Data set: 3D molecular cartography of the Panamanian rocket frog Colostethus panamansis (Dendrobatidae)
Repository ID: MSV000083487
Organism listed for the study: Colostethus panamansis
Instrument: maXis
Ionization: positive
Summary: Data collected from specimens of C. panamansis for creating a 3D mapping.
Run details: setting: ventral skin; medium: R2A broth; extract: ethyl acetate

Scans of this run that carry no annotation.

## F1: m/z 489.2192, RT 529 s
(120.0817, 6)
(154.0740, 7)
(217.1331, 18)
(245.1284, 100)
(246.1319, 18)
(247.1398, 3)

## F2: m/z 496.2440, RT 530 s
(103.0589, 7)
(127.0865, 7)
(130.0630, 9)
(141.0672, 7)
(143.0828, 6)
(155.0810, 9)
(169.0576, 6)
(183.0754, 19)
(183.1493, 62)
(184.0711, 5)
(184.1285, 6)
(184.1540, 8)
(211.1423, 9)
(238.1161, 7)
(251.1347, 9)
(266.1108, 100)
(267.1194, 6)
(283.0759, 5)
(284.1257, 11)
(289.0859, 6)
(319.1084, 7)
(321.0918, 5)
(332.1361, 6)
(347.0919, 9)
(351.2035, 25)
(364.2618, 5)
(365.1516, 5)
(379.1894, 7)

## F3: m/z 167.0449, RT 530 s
(106.0662, 6)
(107.0528, 6)
(115.0019, 8)
(116.9657, 6)
(128.0502, 6)
(133.0131, 21)
(134.0115, 6)
(135.9899, 6)
(138.0633, 8)
(147.0953, 7)
(148.0715, 5)
(149.0443, 13)
(151.0250, 100)
(152.0247, 36)
(153.0292, 7)
(156.9675, 6)
(163.0260, 7)
(165.1351, 7)

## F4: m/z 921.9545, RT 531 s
(211.1393, 48)
(233.1259, 83)
(251.1317, 37)
(306.1211, 95)
(307.1259, 29)
(307.2050, 31)
(313.1056, 61)
(331.1123, 51)
(333.1192, 100)
(363.0718, 49)
(399.0395, 32)
(403.0340, 35)
(417.0615, 34)
(426.0728, 27)
(430.9851, 30)
(467.0042, 32)
(487.9198, 30)
(505.2276, 48)
(515.2190, 88)
(516.2087, 48)
(517.2147, 28)
(523.2388, 95)
(524.2675, 31)
(534.2187, 31)
(535.2372, 38)
(537.2202, 31)
(561.0381, 30)
(625.6797, 29)

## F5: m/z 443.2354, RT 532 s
(211.1428, 4)
(233.1248, 100)
(234.1276, 13)
(248.1279, 2)
(251.1365, 28)
(252.1416, 7)
(303.1207, 3)

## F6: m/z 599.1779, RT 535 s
(229.1161, 2)
(242.0696, 2)
(279.0982, 2)
(301.0723, 29)
(301.3071, 2)
(303.0743, 3)
(304.0142, 2)
(321.1298, 100)
(322.1340, 11)
(323.0584, 3)
(323.1395, 4)
(371.0249, 2)

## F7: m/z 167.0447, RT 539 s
(104.0040, 5)
(115.0023, 17)
(120.0813, 8)
(124.0883, 4)
(127.9582, 3)
(130.0651, 6)
(133.0129, 23)
(134.0129, 11)
(149.0436, 6)
(150.0495, 3)
(151.0230, 100)
(152.0240, 9)
(153.0208, 8)
(155.0217, 3)
(157.0039, 4)
(165.0175, 5)

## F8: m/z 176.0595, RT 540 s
(103.0558, 10)
(118.0639, 13)
(125.9608, 5)
(130.0652, 100)
(131.0703, 21)
(146.0585, 5)
(158.0610, 5)

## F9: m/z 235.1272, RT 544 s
(111.0419, 22)
(112.0490, 12)
(127.0799, 9)
(129.0458, 5)
(130.9253, 5)
(135.0911, 10)
(136.0997, 7)
(137.0796, 6)
(142.0219, 7)
(142.9988, 6)
(146.0256, 6)
(151.0221, 5)
(154.9266, 5)
(155.0689, 100)
(169.1362, 7)
(173.0786, 41)
(177.0394, 6)
(195.0570, 5)
(199.1029, 8)
(210.0652, 10)
(217.1042, 23)

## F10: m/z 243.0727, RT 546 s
(103.0545, 4)
(118.0651, 4)
(120.0804, 2)
(130.0648, 9)
(145.0747, 17)
(146.0798, 3)
(154.0736, 3)
(157.0640, 4)
(170.0704, 27)
(172.0868, 100)
(173.0897, 12)
(190.0971, 9)
(198.0660, 62)
(199.0690, 8)
(199.0936, 2)
(200.0816, 12)
(201.0840, 3)
(216.0758, 73)
(217.0796, 10)
(225.0793, 3)

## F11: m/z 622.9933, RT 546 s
(125.9917, 5)
(269.9351, 5)
(289.9431, 9)
(290.9275, 5)
(331.9523, 16)
(351.9576, 9)
(353.9536, 5)
(373.9629, 5)
(393.9699, 25)
(413.9759, 14)
(415.9723, 14)
(416.9591, 5)
(455.9849, 24)
(457.9803, 5)
(475.9929, 22)
(477.9877, 39)
(478.9852, 6)
(540.0048, 100)
(541.0120, 14)
(558.0165, 35)
(559.0239, 5)

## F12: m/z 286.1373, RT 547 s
(98.0974, 5)
(104.0546, 6)
(127.8692, 5)
(130.0641, 100)
(130.1434, 4)
(131.0667, 14)
(143.0909, 5)
(146.9829, 4)
(165.0759, 6)
(170.0601, 10)
(185.0228, 4)
(186.0033, 6)
(193.1190, 5)
(196.0831, 10)
(196.1159, 5)
(208.0112, 4)
(214.1016, 4)
(216.0769, 4)
(221.0738, 5)
(224.0821, 6)
(225.0837, 7)
(229.0506, 5)
(240.0690, 9)
(244.0043, 5)
(248.1004, 4)
(258.9702, 5)
(267.0874, 49)
(268.0927, 8)

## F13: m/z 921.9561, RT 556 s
(138.9045, 80)
(275.3260, 70)
(303.0711, 71)
(307.2500, 68)
(322.1617, 75)
(397.0880, 96)
(428.2229, 92)
(438.0346, 66)
(462.9704, 72)
(482.7665, 72)
(486.0246, 65)
(494.1974, 77)
(513.7961, 68)
(514.1553, 65)
(545.8603, 81)
(561.8416, 68)
(567.2558, 64)
(612.0206, 63)
(622.0298, 100)
(644.0256, 99)
(653.3052, 63)
(656.0621, 62)
(687.0152, 69)
(712.3211, 68)
(741.2339, 72)
(744.1279, 72)
(768.6097, 69)
(850.1094, 63)

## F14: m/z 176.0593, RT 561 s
(103.0567, 10)
(104.0581, 3)
(117.0572, 2)
(130.0650, 100)
(131.0683, 19)

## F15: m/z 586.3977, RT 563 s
(95.0858, 3)
(110.0717, 6)
(159.1221, 4)
(167.0590, 3)
(181.0233, 4)
(207.1292, 3)
(212.1662, 4)
(213.0161, 3)
(215.0237, 4)
(235.1185, 100)
(236.1169, 8)
(237.1354, 6)
(285.0605, 3)
(329.7785, 3)
(333.0897, 4)
(355.0809, 3)
(367.0149, 3)
(436.1275, 3)
(461.3697, 3)
(476.0002, 3)
(487.0994, 3)
(495.4037, 3)
(517.3713, 3)
(541.2830, 4)
(558.0110, 8)
(558.4485, 3)
(559.0550, 3)
(569.4049, 21)

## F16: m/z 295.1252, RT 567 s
(100.9182, 3)
(103.0554, 10)
(113.0356, 18)
(120.0804, 100)
(121.0853, 18)
(130.0649, 7)
(131.0717, 11)
(148.0761, 4)
(150.9080, 5)
(156.1033, 3)
(158.0087, 4)
(160.0259, 3)
(161.9277, 3)
(190.0957, 3)
(193.0438, 3)
(193.1124, 3)
(197.0936, 3)
(203.9023, 4)
(205.1044, 5)
(219.1636, 3)
(222.1267, 31)
(223.1297, 4)
(224.1001, 3)
(228.8808, 3)
(228.9352, 3)
(229.0376, 3)
(270.0582, 3)
(284.0266, 3)

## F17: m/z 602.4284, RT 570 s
(110.0957, 4)
(116.9612, 4)
(122.0686, 4)
(166.0567, 4)
(178.1300, 6)
(212.1642, 4)
(223.1580, 16)
(234.1172, 6)
(251.1495, 100)
(252.1555, 13)
(267.0707, 4)
(335.2872, 5)
(358.0703, 5)
(378.1144, 4)
(397.0658, 4)
(444.3560, 5)
(446.3664, 4)
(453.1398, 4)
(461.3835, 7)
(473.3925, 5)
(484.9831, 5)
(500.3494, 4)
(524.2160, 4)
(568.3466, 4)
(574.4777, 8)
(584.4491, 7)
(585.4366, 31)
(586.4532, 4)

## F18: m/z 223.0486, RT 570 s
(105.0697, 49)
(124.0858, 41)
(135.0860, 31)
(146.0580, 31)
(147.0426, 48)
(153.1107, 29)
(158.0609, 33)
(166.9978, 38)
(167.8784, 31)
(172.0875, 37)
(174.0544, 34)
(176.0973, 53)
(179.0665, 40)
(182.0846, 37)
(188.9837, 32)
(190.9992, 100)
(207.0278, 43)
(208.0341, 46)
(209.0121, 77)
(211.0061, 41)
(219.9885, 56)

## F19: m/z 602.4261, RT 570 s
(110.0763, 4)
(111.0777, 2)
(117.0105, 2)
(166.0616, 6)
(167.0575, 2)
(173.1040, 2)
(205.1705, 3)
(223.1500, 6)
(229.0172, 2)
(234.1242, 3)
(235.1252, 3)
(251.1503, 100)
(252.1498, 16)
(253.1616, 3)
(295.1131, 3)
(335.2899, 2)
(445.3660, 3)
(462.3860, 2)
(517.3785, 4)
(529.4453, 3)
(535.1844, 2)
(574.4741, 8)
(584.4650, 2)
(585.4438, 18)
(586.4401, 9)

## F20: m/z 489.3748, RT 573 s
(99.0646, 6)
(136.0784, 6)
(138.0763, 6)
(140.9804, 4)
(143.0490, 4)
(143.0643, 4)
(170.0624, 5)
(172.0799, 4)
(177.0726, 5)
(188.0630, 5)
(207.1212, 5)
(207.2076, 5)
(225.1323, 5)
(235.0943, 5)
(252.9590, 4)
(273.0073, 5)
(297.0578, 4)
(333.2677, 5)
(370.9829, 5)
(397.9763, 5)
(427.3434, 5)
(442.3350, 6)
(444.1157, 4)
(444.3484, 100)
(445.3503, 13)
(446.2144, 5)
(446.3447, 13)
(469.4255, 5)

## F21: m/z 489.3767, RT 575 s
(107.0499, 8)
(122.9471, 4)
(135.0766, 5)
(140.0688, 7)
(186.1110, 5)
(195.0286, 5)
(206.0911, 5)
(209.9240, 5)
(212.0204, 6)
(221.0973, 5)
(229.0830, 5)
(238.1232, 4)
(238.1713, 5)
(241.0384, 4)
(247.0861, 7)
(253.1542, 6)
(285.1881, 4)
(342.1493, 5)
(360.9223, 6)
(366.9671, 5)
(387.2903, 5)
(412.1480, 4)
(442.2270, 6)
(444.3510, 100)
(445.1263, 5)
(445.3579, 24)
(446.3489, 13)
(484.0233, 5)

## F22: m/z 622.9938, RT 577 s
(125.9913, 4)
(274.9333, 4)
(287.9500, 4)
(289.9413, 8)
(291.9396, 5)
(329.9557, 6)
(331.9537, 12)
(351.9604, 8)
(353.9578, 4)
(373.9641, 5)
(393.9700, 19)
(395.9628, 4)
(413.9752, 14)
(415.9710, 13)
(455.9871, 23)
(457.9838, 5)
(475.9935, 24)
(477.9894, 41)
(478.9870, 6)
(494.0056, 4)
(540.0063, 100)
(541.0084, 14)
(558.0182, 34)
(559.0200, 4)

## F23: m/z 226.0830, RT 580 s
(116.0487, 6)
(117.0572, 12)
(121.0388, 2)
(129.0649, 3)
(130.0668, 3)
(142.0532, 3)
(143.0609, 17)
(146.0616, 2)
(154.0650, 10)
(155.0691, 3)
(156.0791, 8)
(157.0775, 3)
(166.0488, 3)
(167.0604, 8)
(168.0596, 2)
(171.0923, 3)
(181.0757, 100)
(182.0789, 21)
(183.0797, 8)
(185.0684, 3)
(197.0952, 3)
(198.1023, 43)
(199.0892, 4)
(199.1064, 7)
(206.0669, 2)
(207.0718, 3)
(208.0862, 69)
(209.0894, 17)

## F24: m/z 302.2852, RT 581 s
(97.9960, 20)
(105.0697, 19)
(106.0936, 26)
(123.1200, 23)
(133.9742, 21)
(144.0398, 24)
(147.0410, 19)
(162.9158, 27)
(164.1184, 25)
(173.0134, 20)
(173.9848, 16)
(176.1129, 19)
(177.1254, 18)
(187.1108, 16)
(189.1006, 27)
(206.9899, 16)
(214.9205, 25)
(225.0830, 16)
(231.1515, 22)
(235.1705, 20)
(254.9438, 17)
(269.0584, 16)
(284.1798, 18)
(284.2957, 100)
(286.2407, 17)

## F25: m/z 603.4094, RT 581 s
(129.1040, 17)
(141.1112, 23)
(166.0649, 41)
(183.1534, 20)
(209.0939, 19)
(211.0304, 19)
(223.1503, 27)
(229.0753, 18)
(245.0323, 17)
(250.1982, 20)
(251.1522, 100)
(252.1451, 17)
(253.1780, 21)
(256.1235, 18)
(274.9633, 17)
(279.1576, 26)
(286.0191, 17)
(301.1279, 19)
(317.0617, 18)
(333.0102, 19)
(472.7217, 17)
(518.3781, 26)
(575.4353, 31)
(585.4397, 27)
(586.4451, 26)
(600.4256, 20)
(600.5135, 44)
(601.4926, 44)

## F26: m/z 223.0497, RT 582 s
(128.0695, 21)
(133.0322, 24)
(139.1049, 19)
(147.0161, 19)
(152.0220, 18)
(155.0541, 16)
(156.0702, 18)
(161.0101, 18)
(162.0681, 20)
(167.0495, 22)
(179.0838, 22)
(180.0892, 26)
(180.9269, 27)
(189.0230, 18)
(191.0001, 100)
(192.0023, 18)
(194.1526, 27)
(194.9553, 16)
(198.1022, 56)
(207.0299, 52)
(208.0923, 18)
(209.0102, 57)
(210.0368, 18)
(212.9260, 17)
(214.9940, 17)
(217.0031, 20)

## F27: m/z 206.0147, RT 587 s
(107.0514, 4)
(111.9903, 4)
(115.0540, 4)
(121.0292, 100)
(122.0328, 28)
(129.9967, 21)
(132.9004, 6)
(143.0707, 4)
(147.0886, 5)
(150.0683, 5)
(163.0886, 4)
(170.0206, 7)
(170.1104, 4)
(178.1070, 5)
(191.0303, 5)

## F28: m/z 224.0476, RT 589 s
(107.0876, 27)
(120.0534, 17)
(121.0823, 17)
(128.0494, 23)
(139.0906, 21)
(145.0814, 19)
(148.9486, 23)
(169.0181, 17)
(171.1155, 27)
(184.9569, 15)
(186.1208, 23)
(191.0051, 40)
(205.8889, 15)
(206.0507, 15)
(207.0313, 34)
(208.0338, 24)
(208.0879, 15)
(209.0130, 100)
(210.0130, 22)
(213.0022, 15)

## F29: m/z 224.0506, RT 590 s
(111.0665, 19)
(120.0784, 38)
(138.0952, 14)
(158.9815, 29)
(162.9325, 19)
(168.9453, 14)
(169.0324, 18)
(182.1265, 14)
(190.9984, 71)
(203.9253, 14)
(207.0297, 48)
(208.0341, 23)
(209.0121, 100)
(210.0126, 39)
(211.0052, 20)
(214.9892, 16)
(222.1264, 15)

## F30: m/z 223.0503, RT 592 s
(108.0700, 25)
(112.9180, 28)
(121.0941, 29)
(123.1024, 27)
(140.1082, 33)
(147.1165, 42)
(156.8902, 25)
(161.0100, 28)
(169.8673, 20)
(170.0310, 21)
(176.0757, 22)
(183.1021, 34)
(191.0009, 78)
(192.0038, 31)
(196.9746, 22)
(207.0336, 99)
(209.0198, 100)
(210.0093, 79)
(212.0005, 29)

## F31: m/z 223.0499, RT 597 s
(105.0698, 34)
(144.0460, 18)
(169.0466, 21)
(170.0414, 29)
(171.0101, 30)
(173.0253, 24)
(189.0225, 20)
(190.9994, 100)
(207.0307, 84)
(208.0309, 20)
(209.0103, 91)
(211.0074, 28)
(211.9858, 22)

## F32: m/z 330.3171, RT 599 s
(102.0926, 19)
(106.0884, 18)
(107.0603, 15)
(109.0637, 24)
(115.0595, 17)
(117.0673, 14)
(119.0511, 15)
(121.0682, 26)
(125.0456, 14)
(147.0462, 17)
(151.1144, 14)
(163.1155, 17)
(166.0874, 23)
(171.0926, 14)
(192.1376, 20)
(194.1227, 15)
(197.0623, 15)
(223.0628, 15)
(268.2954, 16)
(270.1539, 15)
(272.0965, 19)
(277.2162, 36)
(286.2210, 14)
(287.1074, 13)
(295.2243, 28)
(299.0549, 15)
(312.3264, 100)
(313.3289, 32)

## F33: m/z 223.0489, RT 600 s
(95.0842, 16)
(96.9935, 17)
(97.0687, 18)
(107.0857, 19)
(109.1051, 20)
(116.9718, 13)
(117.0650, 14)
(121.0996, 11)
(130.0672, 17)
(132.9568, 13)
(137.0692, 12)
(147.1167, 11)
(156.0276, 11)
(158.0980, 11)
(165.0604, 12)
(165.0731, 15)
(169.0385, 13)
(178.9938, 11)
(190.9985, 22)
(192.0093, 13)
(202.9598, 12)
(207.0263, 46)
(209.0124, 100)
(210.0081, 13)
(211.0113, 16)

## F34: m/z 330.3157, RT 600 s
(97.0449, 34)
(111.0439, 28)
(119.0483, 22)
(121.1002, 33)
(123.0805, 22)
(137.0915, 20)
(140.1035, 23)
(144.0748, 20)
(147.1185, 28)
(149.0705, 27)
(152.0550, 25)
(169.0638, 22)
(179.1058, 23)
(195.1255, 24)
(207.0293, 25)
(209.0205, 24)
(223.1693, 23)
(225.0402, 44)
(226.9647, 26)
(229.1168, 26)
(260.0828, 26)
(275.1967, 23)
(277.2183, 20)
(279.1581, 20)
(286.2205, 21)
(286.3111, 19)
(299.0418, 25)
(312.3212, 100)

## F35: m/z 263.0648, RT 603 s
(190.0654, 6)
(216.0726, 4)
(217.0737, 15)
(245.0697, 100)
(246.0738, 19)
(247.0768, 2)

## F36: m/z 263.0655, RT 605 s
(117.0598, 2)
(190.0640, 3)
(216.0739, 3)
(217.0780, 15)
(218.0818, 2)
(220.0820, 2)
(233.1009, 2)
(243.0917, 7)
(244.0958, 2)
(245.0716, 100)
(246.0728, 13)

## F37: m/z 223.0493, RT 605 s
(119.0496, 13)
(119.0850, 8)
(141.0880, 9)
(151.0230, 14)
(153.9943, 13)
(154.1206, 10)
(156.9648, 8)
(165.0258, 12)
(167.0510, 8)
(169.0379, 13)
(171.0121, 9)
(173.0218, 9)
(187.9639, 11)
(188.1189, 11)
(190.9998, 100)
(192.0011, 28)
(192.9976, 9)
(195.0801, 10)
(196.9706, 13)
(202.0806, 11)
(202.9665, 9)
(206.9837, 8)
(207.0312, 71)
(208.0339, 9)
(209.0126, 67)
(210.0090, 18)
(211.0122, 25)
(212.0294, 10)

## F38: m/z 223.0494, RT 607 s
(135.9595, 16)
(137.0074, 13)
(151.0181, 26)
(162.0667, 14)
(182.9964, 17)
(185.9666, 19)
(191.0013, 67)
(192.9980, 27)
(196.0898, 19)
(196.9703, 14)
(207.0328, 100)
(207.1520, 14)
(208.0298, 23)
(209.0109, 88)
(210.0114, 18)
(211.0117, 13)
(221.0719, 13)

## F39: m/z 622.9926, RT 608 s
(287.9469, 5)
(289.9443, 5)
(291.9379, 5)
(331.9515, 10)
(333.9481, 5)
(351.9618, 8)
(393.9710, 22)
(413.9772, 15)
(415.9715, 14)
(455.9879, 18)
(457.9853, 6)
(475.9941, 21)
(477.9886, 32)
(478.9914, 6)
(540.0066, 100)
(541.0119, 11)
(558.0148, 30)
(559.0234, 6)

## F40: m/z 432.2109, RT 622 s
(107.0854, 25)
(111.0435, 6)
(119.0854, 100)
(120.0876, 11)
(129.0543, 4)
(133.0627, 4)
(135.0803, 74)
(136.0822, 7)
(182.1240, 2)
(184.0662, 3)

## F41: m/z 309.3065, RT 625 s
(111.0491, 43)
(111.0810, 42)
(118.0676, 44)
(138.0615, 35)
(153.0551, 61)
(162.0891, 36)
(167.1399, 32)
(168.9785, 27)
(174.0927, 28)
(191.1064, 30)
(193.0803, 37)
(193.1180, 59)
(209.1188, 100)
(217.0820, 29)
(218.0969, 28)
(219.8790, 40)
(221.1485, 43)
(245.1535, 40)
(254.8731, 28)
(257.1997, 44)
(265.1816, 31)
(268.2997, 28)
(270.1954, 31)
(275.1363, 29)
(293.0419, 28)
(297.0486, 39)
(307.2022, 31)
(307.3106, 83)

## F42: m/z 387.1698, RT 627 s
(147.1166, 4)
(159.1140, 3)
(175.0149, 100)
(176.0172, 12)
(179.1126, 2)
(181.0192, 4)
(193.0277, 4)
(202.1210, 2)
(227.0451, 11)
(231.0463, 3)
(231.0785, 14)
(241.0725, 2)
(249.0879, 3)
(249.1967, 2)
(265.0912, 2)
(275.0663, 30)
(276.0713, 5)
(283.1090, 2)
(301.2462, 3)
(303.2812, 2)
(313.1220, 2)
(331.1305, 75)
(332.1326, 11)

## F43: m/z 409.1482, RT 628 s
(136.9361, 20)
(139.0391, 17)
(152.0580, 28)
(156.0198, 20)
(158.9780, 18)
(159.1228, 18)
(171.0123, 100)
(174.9730, 52)
(196.1131, 26)
(198.0974, 20)
(204.1066, 19)
(207.1124, 20)
(218.0794, 23)
(219.1292, 17)
(225.0422, 25)
(237.1082, 18)
(240.9938, 18)
(254.0041, 19)
(257.1069, 18)
(263.1975, 18)
(277.1694, 19)
(291.1879, 23)
(293.6802, 20)
(310.3033, 19)
(333.2794, 18)
(362.2195, 17)
(371.1210, 31)
(393.1918, 19)

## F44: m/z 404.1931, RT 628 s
(101.0596, 3)
(120.0802, 9)
(131.0164, 4)
(136.9928, 3)
(144.9924, 4)
(152.0623, 4)
(155.0170, 6)
(161.9634, 4)
(171.0122, 14)
(174.9228, 4)
(174.9652, 3)
(175.0145, 75)
(176.0141, 5)
(193.0248, 4)
(195.1381, 4)
(226.0422, 4)
(227.0414, 3)
(231.0747, 10)
(232.0872, 7)
(235.0314, 4)
(268.9784, 3)
(275.0675, 13)
(277.1409, 4)
(329.9751, 3)
(331.1288, 100)
(332.1280, 8)
(360.1985, 3)
(387.1941, 12)

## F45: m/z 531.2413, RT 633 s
(102.0889, 9)
(107.0851, 3)
(109.1019, 5)
(114.0697, 3)
(115.9648, 4)
(117.0683, 7)
(118.0868, 22)
(119.0846, 100)
(119.1158, 14)
(123.0785, 3)
(129.0572, 3)
(133.0652, 17)
(135.0828, 16)
(157.1129, 3)
(159.1146, 6)
(173.1011, 4)
(180.0826, 4)
(233.0747, 4)
(237.0628, 3)
(260.9506, 4)
(263.1198, 8)
(264.1299, 3)
(285.0750, 4)
(315.0327, 3)
(348.2284, 3)
(409.3263, 3)
(415.2250, 4)
(450.9723, 4)

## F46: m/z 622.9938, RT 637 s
(125.9893, 4)
(287.9468, 4)
(288.9325, 4)
(289.9388, 8)
(290.9282, 6)
(291.9347, 6)
(311.9482, 5)
(329.9617, 5)
(331.9551, 11)
(333.9491, 5)
(349.9609, 6)
(351.9576, 14)
(353.9555, 5)
(373.9644, 4)
(393.9715, 23)
(411.9781, 5)
(413.9773, 19)
(415.9729, 13)
(455.9864, 20)
(457.9856, 7)
(475.9896, 26)
(477.9889, 41)
(478.9792, 5)
(540.0056, 100)
(541.0095, 13)
(558.0154, 37)
(559.0244, 5)
(602.0225, 7)

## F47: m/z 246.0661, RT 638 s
(105.0462, 7)
(132.0608, 6)
(133.0863, 7)
(135.0591, 13)
(137.0455, 7)
(144.0546, 42)
(147.0705, 6)
(160.0565, 6)
(169.0776, 8)
(171.0665, 100)
(172.0724, 12)
(174.0835, 9)
(175.1501, 7)
(181.0346, 8)
(183.0767, 11)
(189.0770, 7)
(190.0272, 9)
(191.0541, 6)
(198.0777, 94)
(199.0776, 37)
(203.0375, 9)
(204.0508, 22)
(210.9883, 7)
(216.0332, 16)
(216.0880, 42)
(217.0861, 12)
(230.0488, 27)
(231.0558, 25)

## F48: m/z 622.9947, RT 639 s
(269.9389, 6)
(287.9468, 4)
(289.9414, 8)
(290.9308, 4)
(309.9499, 4)
(311.9470, 5)
(331.9529, 12)
(332.9446, 4)
(333.9492, 6)
(349.9623, 4)
(351.9578, 10)
(373.9633, 5)
(393.9706, 22)
(395.9597, 4)
(413.9768, 14)
(415.9714, 14)
(416.9547, 4)
(437.1884, 6)
(455.9846, 19)
(457.9758, 5)
(475.9944, 19)
(477.9875, 39)
(540.0060, 100)
(541.0051, 12)
(558.0142, 28)

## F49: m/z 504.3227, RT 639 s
(109.0992, 7)
(135.0809, 8)
(139.1144, 4)
(153.0410, 100)
(154.0396, 21)
(155.0501, 6)
(155.1389, 4)
(161.1367, 10)
(163.1443, 4)
(166.9786, 5)
(189.1306, 5)
(197.0487, 4)
(223.1691, 6)
(226.1761, 6)
(232.9901, 5)
(238.9673, 5)
(317.2757, 18)
(331.1549, 4)
(335.2926, 34)
(336.3000, 14)
(352.3210, 16)
(353.3218, 4)
(445.1324, 4)
(446.1977, 5)
(461.2216, 5)
(487.3197, 13)
(487.3578, 8)
(488.3279, 5)

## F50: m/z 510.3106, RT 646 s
(115.9631, 20)
(122.0358, 21)
(135.1152, 20)
(140.0749, 23)
(159.0261, 100)
(162.0665, 20)
(196.9347, 19)
(197.1045, 23)
(207.1432, 18)
(237.1095, 21)
(239.1282, 30)
(248.9865, 21)
(253.0793, 27)
(303.0775, 18)
(307.1068, 22)
(308.9887, 20)
(335.1109, 18)
(338.1510, 21)
(360.1577, 23)
(374.3109, 28)
(376.2988, 18)
(383.2958, 24)
(411.7621, 18)
(422.1697, 20)
(486.4071, 20)
(493.1223, 19)
(495.3699, 17)
(507.2770, 24)

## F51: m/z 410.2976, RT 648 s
(131.0824, 30)
(139.0754, 38)
(149.1327, 38)
(153.0001, 44)
(158.9774, 45)
(171.0127, 100)
(174.1249, 44)
(174.9767, 67)
(175.9745, 48)
(179.0679, 30)
(180.1449, 32)
(182.1081, 35)
(182.9935, 45)
(195.0974, 39)
(202.1644, 30)
(203.0634, 28)
(220.0535, 30)
(225.0592, 39)
(226.1761, 38)
(229.1147, 27)
(262.1933, 32)
(271.1971, 29)
(278.1844, 32)
(295.1674, 28)
(377.2910, 28)
(408.3097, 46)
